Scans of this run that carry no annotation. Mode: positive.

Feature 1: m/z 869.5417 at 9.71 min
158.961 = 4, 200.948 = 5, 226.948 = 9
336.921 = 2, 801.555 = 100, 802.558 = 48
803.560 = 13, 804.560 = 3, 869.554 = 5

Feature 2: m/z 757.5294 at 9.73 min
757.530 = 100

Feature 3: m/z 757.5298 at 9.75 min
757.530 = 100

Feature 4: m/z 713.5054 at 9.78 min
713.506 = 100

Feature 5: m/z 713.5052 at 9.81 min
713.505 = 100

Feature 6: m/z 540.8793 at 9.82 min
64.976 = 8, 102.090 = 3, 158.960 = 8
184.887 = 5, 200.948 = 100, 216.920 = 4
226.944 = 5, 256.258 = 66, 257.262 = 11
274.269 = 9, 282.272 = 5, 283.260 = 32
284.265 = 12, 284.289 = 30, 285.292 = 7
294.854 = 3, 302.299 = 3, 311.288 = 57
312.292 = 15, 313.293 = 3, 336.926 = 3

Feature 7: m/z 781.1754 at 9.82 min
90.975 = 2, 158.961 = 3, 174.951 = 2
200.948 = 6, 216.919 = 4, 218.915 = 1
226.946 = 8, 242.935 = 1, 310.830 = 1
310.923 = 2, 312.823 = 1, 320.850 = 1
336.920 = 2, 361.017 = 1, 370.876 = 1
378.906 = 2, 506.855 = 1, 713.497 = 1
781.174 = 100

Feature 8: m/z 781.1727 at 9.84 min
90.974 = 5, 158.960 = 14, 174.950 = 6
200.950 = 21, 216.919 = 13, 226.947 = 38
234.900 = 4, 310.923 = 8, 320.862 = 6
336.921 = 9, 362.921 = 5, 370.880 = 6
378.907 = 12, 410.855 = 4, 778.507 = 4
779.544 = 4, 781.173 = 100

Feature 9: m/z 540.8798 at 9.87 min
64.977 = 4, 102.091 = 5, 158.959 = 4
184.884 = 8, 200.949 = 100, 216.920 = 5
226.876 = 3, 226.947 = 9, 252.874 = 9
256.259 = 72, 257.263 = 17, 274.269 = 7
282.276 = 5, 283.260 = 22, 284.290 = 39
285.298 = 9, 294.858 = 4, 302.301 = 8
303.301 = 3, 311.290 = 66, 312.296 = 12
336.922 = 4

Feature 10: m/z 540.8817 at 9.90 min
90.976 = 6, 102.094 = 2, 158.963 = 6
172.981 = 2, 200.949 = 100, 208.887 = 3
216.916 = 2, 226.947 = 6, 252.871 = 3
256.259 = 49, 257.264 = 7, 274.269 = 7
282.277 = 2, 283.258 = 20, 284.291 = 26
285.290 = 7, 302.298 = 3, 311.287 = 33
312.293 = 9, 320.862 = 3, 336.923 = 5
538.336 = 3

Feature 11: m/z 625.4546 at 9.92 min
158.960 = 2, 216.920 = 4, 226.947 = 4
393.966 = 3, 413.975 = 2, 455.979 = 3
475.987 = 2, 477.981 = 4, 539.996 = 9
541.001 = 2, 558.008 = 4, 622.019 = 81
623.021 = 21, 625.455 = 100

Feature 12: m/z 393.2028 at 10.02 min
90.976 = 7, 149.021 = 5, 158.960 = 10
391.190 = 4, 393.203 = 100

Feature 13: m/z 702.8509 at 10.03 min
90.974 = 7, 158.961 = 18, 200.949 = 9
216.920 = 4, 226.947 = 100, 227.950 = 5
232.905 = 3, 294.859 = 2, 294.932 = 3
362.917 = 14, 368.877 = 4, 430.906 = 8
699.467 = 2, 699.968 = 3, 700.456 = 8
700.961 = 4

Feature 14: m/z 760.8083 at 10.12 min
82.940 = 3, 90.977 = 7, 158.961 = 23
200.950 = 13, 216.918 = 40, 218.915 = 14
226.948 = 100, 294.932 = 5, 352.799 = 4
352.891 = 24, 354.892 = 10, 362.920 = 12
418.808 = 3, 420.879 = 18, 422.876 = 5
430.908 = 9, 488.869 = 5, 490.859 = 3
572.844 = 3, 727.491 = 7, 727.991 = 3
757.531 = 10, 758.544 = 4

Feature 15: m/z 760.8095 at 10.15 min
90.975 = 7, 158.961 = 34, 200.947 = 11
216.919 = 49, 218.916 = 20, 226.947 = 100
227.952 = 3, 228.954 = 4, 284.909 = 3
294.935 = 5, 336.925 = 5, 352.891 = 29
354.891 = 13, 362.919 = 11, 420.876 = 20
422.877 = 8, 430.912 = 4, 488.872 = 3
690.092 = 3, 727.998 = 7, 757.517 = 5
758.482 = 2

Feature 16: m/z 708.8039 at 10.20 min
90.974 = 9, 158.961 = 19, 200.949 = 100
216.918 = 14, 226.947 = 24, 232.909 = 7
242.934 = 11, 252.876 = 5, 268.939 = 5
310.834 = 6, 310.924 = 8, 312.831 = 6
336.919 = 24, 368.879 = 14, 369.883 = 5
378.913 = 7, 437.181 = 7, 446.899 = 5
660.067 = 5, 706.468 = 6, 707.163 = 17

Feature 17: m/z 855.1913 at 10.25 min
90.975 = 3, 158.965 = 6, 174.949 = 2
200.949 = 6, 216.921 = 5, 218.914 = 3
226.948 = 16, 242.935 = 3, 310.922 = 8
336.923 = 3, 344.858 = 2, 352.893 = 2
362.918 = 2, 378.910 = 8, 412.841 = 2
420.877 = 3, 430.906 = 1, 446.802 = 1
446.895 = 5, 456.831 = 1, 462.866 = 2
480.838 = 1, 514.793 = 2, 514.879 = 5
582.866 = 2, 853.554 = 3, 853.604 = 1
855.191 = 100

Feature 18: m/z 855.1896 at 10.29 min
90.975 = 13, 158.961 = 36, 174.950 = 11
200.948 = 23, 216.920 = 29, 218.920 = 12
226.948 = 100, 242.933 = 7, 243.938 = 6
301.207 = 7, 310.924 = 25, 336.921 = 18
344.858 = 7, 352.896 = 12, 362.924 = 7
378.820 = 8, 378.909 = 54, 388.850 = 6
394.877 = 6, 404.908 = 6, 420.878 = 7
438.861 = 6, 446.900 = 27, 514.884 = 15
582.869 = 13, 666.824 = 7, 853.570 = 14
855.195 = 76

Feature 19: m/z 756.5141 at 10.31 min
90.977 = 5, 158.962 = 29, 200.950 = 9
216.918 = 43, 218.918 = 14, 226.948 = 100
294.934 = 6, 310.922 = 3, 336.922 = 5
344.860 = 3, 352.893 = 24, 354.886 = 4
362.921 = 9, 420.877 = 13, 430.910 = 5
488.872 = 4, 756.514 = 56

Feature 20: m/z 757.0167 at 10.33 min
80.947 = 4, 90.975 = 10, 158.961 = 26
200.948 = 11, 216.919 = 46, 218.914 = 14
226.948 = 100, 227.948 = 3, 294.934 = 8
336.921 = 4, 352.894 = 30, 362.918 = 8
368.881 = 3, 378.920 = 3, 384.850 = 4
420.880 = 12, 430.906 = 4, 488.881 = 4
712.378 = 5, 757.019 = 36

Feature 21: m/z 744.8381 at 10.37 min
90.975 = 5, 158.960 = 11, 200.949 = 100
201.955 = 7, 208.896 = 3, 216.919 = 32
218.917 = 8, 226.948 = 37, 268.941 = 3
336.921 = 43, 352.899 = 4, 362.919 = 4
404.910 = 13, 410.852 = 3, 412.844 = 3
472.891 = 5, 540.883 = 5, 742.476 = 3

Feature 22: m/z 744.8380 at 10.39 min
90.977 = 7, 158.962 = 8, 200.949 = 100
216.919 = 11, 218.910 = 5, 226.946 = 37
268.941 = 5, 336.922 = 41, 338.924 = 3
342.874 = 4, 352.895 = 8, 404.910 = 17
410.849 = 4, 420.881 = 3, 472.891 = 6
540.877 = 3, 709.370 = 6

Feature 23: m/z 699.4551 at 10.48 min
90.974 = 4, 158.962 = 31, 200.948 = 14
216.919 = 8, 218.916 = 4, 226.949 = 100
227.949 = 3, 294.935 = 5, 362.920 = 12
368.884 = 2, 430.911 = 3, 559.844 = 2
699.454 = 15

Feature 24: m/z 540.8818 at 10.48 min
64.976 = 4, 158.960 = 8, 200.949 = 100
201.953 = 3, 202.948 = 2, 218.917 = 3
226.948 = 5, 256.259 = 14, 257.263 = 4
268.935 = 3, 282.270 = 3, 283.259 = 3
284.294 = 5, 311.291 = 9, 312.290 = 3
336.920 = 4

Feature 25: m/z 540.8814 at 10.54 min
64.975 = 7, 90.976 = 4, 158.961 = 8
200.949 = 100, 216.921 = 5, 218.915 = 3
226.949 = 6, 252.871 = 3, 256.260 = 12
274.264 = 3, 282.275 = 6, 283.254 = 7
284.293 = 3, 311.292 = 12, 312.301 = 3
336.922 = 4

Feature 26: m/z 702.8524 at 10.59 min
90.974 = 7, 158.960 = 23, 200.947 = 5
216.923 = 5, 226.948 = 100, 227.952 = 2
294.935 = 8, 362.921 = 16, 430.908 = 6
569.363 = 2

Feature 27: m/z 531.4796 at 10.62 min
90.975 = 39, 158.961 = 51, 159.967 = 5
190.924 = 10, 200.949 = 66, 216.918 = 7
226.947 = 44, 529.371 = 8, 529.448 = 5
531.477 = 100

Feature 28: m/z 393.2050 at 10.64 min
90.975 = 17, 335.174 = 3, 391.187 = 4
393.204 = 100

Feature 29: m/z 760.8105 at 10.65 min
90.975 = 8, 158.961 = 20, 200.949 = 4
216.919 = 43, 218.916 = 17, 226.948 = 100
227.953 = 3, 284.906 = 4, 294.934 = 4
336.922 = 3, 352.892 = 18, 353.906 = 3
354.890 = 8, 362.917 = 6, 420.880 = 18
421.895 = 2, 422.879 = 5, 430.908 = 4
431.912 = 2, 488.864 = 4, 757.530 = 4

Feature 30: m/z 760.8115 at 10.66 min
90.975 = 6, 158.961 = 27, 200.948 = 6
216.920 = 46, 217.921 = 3, 218.916 = 17
226.948 = 100, 227.955 = 2, 228.952 = 2
284.905 = 5, 294.935 = 6, 352.892 = 27
353.906 = 3, 354.889 = 10, 362.919 = 10
420.877 = 17, 422.870 = 4, 430.908 = 4
488.868 = 3, 757.513 = 2

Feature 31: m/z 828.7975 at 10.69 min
90.974 = 4, 158.962 = 27, 200.949 = 7
216.920 = 51, 218.919 = 13, 226.948 = 100
227.954 = 6, 284.906 = 6, 294.934 = 7
352.894 = 25, 354.891 = 10, 362.923 = 12
384.845 = 2, 420.881 = 31, 421.878 = 2
422.876 = 14, 430.908 = 11, 462.860 = 3
488.870 = 7, 490.864 = 2, 556.855 = 4
825.542 = 3

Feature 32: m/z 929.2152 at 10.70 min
90.975 = 14, 158.962 = 29, 200.949 = 11
216.920 = 35, 218.916 = 7, 226.949 = 100
252.877 = 5, 294.935 = 6, 326.897 = 8
336.926 = 10, 352.892 = 23, 354.889 = 9
362.920 = 15, 394.883 = 9, 396.879 = 4
420.885 = 16, 430.904 = 7, 436.867 = 4
452.842 = 6, 462.874 = 5, 472.895 = 5
488.864 = 8, 520.823 = 9, 522.833 = 4
530.857 = 6, 556.858 = 5, 566.884 = 5
929.215 = 56

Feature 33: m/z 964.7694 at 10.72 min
90.973 = 5, 158.962 = 22, 174.952 = 4
200.950 = 11, 216.921 = 16, 218.917 = 6
226.949 = 100, 227.950 = 5, 284.903 = 6
294.936 = 16, 336.921 = 8, 352.895 = 22
354.889 = 11, 362.922 = 28, 420.881 = 37
421.881 = 3, 422.876 = 8, 430.908 = 21
488.871 = 16, 498.890 = 7, 530.844 = 3
556.855 = 17, 566.874 = 4, 624.834 = 13
625.862 = 3, 626.829 = 3, 692.828 = 6

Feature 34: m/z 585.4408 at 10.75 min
64.976 = 3, 90.977 = 5, 158.961 = 11
184.887 = 4, 200.952 = 11, 216.916 = 6
226.948 = 21, 252.871 = 3, 310.828 = 3
311.282 = 3, 529.383 = 6, 582.371 = 3
582.406 = 3, 583.879 = 3, 585.442 = 100

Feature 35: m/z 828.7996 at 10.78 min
90.976 = 5, 158.962 = 18, 200.948 = 8
216.920 = 40, 218.918 = 13, 226.949 = 100
227.953 = 4, 284.905 = 3, 294.933 = 5
336.922 = 3, 352.895 = 29, 354.893 = 6
362.924 = 18, 404.909 = 2, 420.880 = 25
421.900 = 2, 422.877 = 6, 430.911 = 8
488.865 = 10, 556.850 = 3, 624.840 = 3

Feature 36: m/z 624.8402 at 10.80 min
90.975 = 4, 158.962 = 12, 200.949 = 2
216.919 = 14, 218.918 = 4, 226.948 = 25
352.892 = 2, 393.963 = 3, 455.979 = 3
475.985 = 3, 477.988 = 4, 540.000 = 12
558.010 = 5, 622.022 = 100, 623.024 = 14

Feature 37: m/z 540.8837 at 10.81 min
64.977 = 8, 90.975 = 5, 158.961 = 3
200.949 = 100, 216.920 = 8, 218.920 = 3
226.951 = 6, 256.260 = 16, 257.268 = 3
282.284 = 4, 284.292 = 11, 285.298 = 4
311.291 = 17, 312.291 = 3, 336.920 = 5
539.336 = 3

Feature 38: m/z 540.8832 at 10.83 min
64.978 = 3, 90.975 = 4, 158.963 = 7
200.949 = 100, 201.955 = 7, 216.917 = 7
218.917 = 4, 226.946 = 9, 256.260 = 13
282.277 = 6, 283.260 = 6, 284.261 = 4
284.292 = 3, 311.290 = 10, 312.295 = 8
336.920 = 6, 538.308 = 3

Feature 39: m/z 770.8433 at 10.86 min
90.976 = 3, 158.961 = 19, 200.950 = 4
216.921 = 5, 226.949 = 100, 227.954 = 6
294.936 = 9, 336.925 = 3, 362.922 = 24
430.907 = 9

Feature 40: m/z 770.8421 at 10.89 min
90.975 = 3, 158.960 = 18, 200.950 = 5
216.921 = 5, 226.949 = 100, 227.951 = 4
294.933 = 8, 362.920 = 23, 430.911 = 11
498.887 = 3

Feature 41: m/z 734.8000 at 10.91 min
90.976 = 25, 158.963 = 40, 200.951 = 29
216.919 = 23, 218.919 = 9, 226.949 = 100
294.932 = 6, 326.894 = 5, 336.921 = 5
352.891 = 5, 362.921 = 13, 394.882 = 5
420.873 = 5

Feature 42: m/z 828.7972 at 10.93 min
90.976 = 6, 158.961 = 13, 200.949 = 7
216.920 = 40, 218.917 = 11, 226.949 = 100
227.955 = 3, 284.910 = 5, 294.935 = 6
336.918 = 5, 352.893 = 23, 354.891 = 8
362.922 = 20, 420.881 = 24, 422.877 = 9
430.910 = 11, 488.863 = 5, 498.893 = 3
556.860 = 4, 558.854 = 3

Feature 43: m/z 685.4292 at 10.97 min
90.975 = 1, 158.962 = 2, 200.950 = 1
216.921 = 5, 218.918 = 2, 226.948 = 5
344.866 = 1, 352.895 = 1, 685.429 = 100

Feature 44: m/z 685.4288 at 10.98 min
158.962 = 1, 216.920 = 1, 226.949 = 1
685.429 = 100

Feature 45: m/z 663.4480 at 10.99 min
90.976 = 5, 158.963 = 5, 200.951 = 8
216.921 = 2, 226.950 = 10, 311.289 = 5
383.137 = 8, 439.200 = 33, 440.202 = 13
495.261 = 100, 496.264 = 35, 497.266 = 6
551.322 = 62, 552.329 = 27, 553.328 = 5
607.385 = 38, 608.388 = 14, 609.392 = 4
663.444 = 17

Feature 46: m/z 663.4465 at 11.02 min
64.978 = 6, 90.976 = 16, 158.961 = 36
190.924 = 9, 200.949 = 56, 206.891 = 6
216.919 = 19, 218.913 = 7, 226.949 = 92
309.272 = 6, 311.293 = 32, 320.857 = 7
352.900 = 7, 362.922 = 5, 383.140 = 11
384.134 = 6, 394.881 = 8, 439.201 = 37
495.263 = 100, 496.265 = 26, 497.264 = 6
551.325 = 72, 552.323 = 21, 607.383 = 35
608.390 = 15, 661.473 = 9, 663.442 = 33

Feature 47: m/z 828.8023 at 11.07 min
90.976 = 4, 158.962 = 13, 200.949 = 4
216.920 = 39, 218.919 = 14, 226.949 = 100
227.951 = 4, 228.957 = 2, 284.907 = 3
286.910 = 3, 294.934 = 8, 352.896 = 32
353.905 = 2, 354.893 = 7, 362.921 = 14
420.881 = 27, 422.878 = 7, 430.909 = 11
488.866 = 8, 556.850 = 3

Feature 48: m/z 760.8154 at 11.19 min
90.975 = 10, 101.070 = 2, 158.963 = 27
200.950 = 8, 216.921 = 47, 218.917 = 20
226.949 = 100, 227.951 = 4, 284.908 = 3
294.937 = 10, 336.922 = 7, 352.894 = 26
354.890 = 8, 362.922 = 14, 420.881 = 21
421.893 = 3, 422.875 = 9, 430.912 = 5
488.864 = 3

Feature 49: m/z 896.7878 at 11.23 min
90.976 = 4, 158.963 = 13, 200.947 = 4
216.920 = 26, 217.922 = 3, 218.917 = 11
226.949 = 100, 227.950 = 5, 294.935 = 8
352.892 = 33, 354.892 = 12, 355.896 = 2
362.924 = 22, 420.880 = 33, 421.885 = 4
422.877 = 10, 430.907 = 17, 488.866 = 14
489.865 = 2, 490.864 = 5, 498.895 = 8
548.828 = 2, 556.851 = 8, 624.844 = 6
692.829 = 4

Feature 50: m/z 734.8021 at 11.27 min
90.976 = 15, 158.962 = 21, 200.951 = 18
216.921 = 9, 226.949 = 100, 294.942 = 5
326.896 = 4, 336.924 = 6, 362.923 = 17
394.883 = 4, 430.914 = 9, 566.875 = 3

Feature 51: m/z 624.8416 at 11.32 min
90.975 = 4, 158.962 = 12, 200.951 = 3
216.922 = 17, 218.918 = 5, 226.950 = 31
352.895 = 3, 393.968 = 4, 475.995 = 3
477.987 = 4, 540.005 = 13, 558.014 = 5
622.025 = 100, 623.027 = 16

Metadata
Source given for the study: Marine Sediment
MS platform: impact
Study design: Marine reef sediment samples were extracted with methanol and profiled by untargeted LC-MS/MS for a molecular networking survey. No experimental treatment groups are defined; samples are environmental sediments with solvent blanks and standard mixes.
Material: marine reef sediment
Method: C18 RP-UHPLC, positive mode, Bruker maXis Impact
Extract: 50% methanol
Title: SEED Sediment Samples Dec 2018
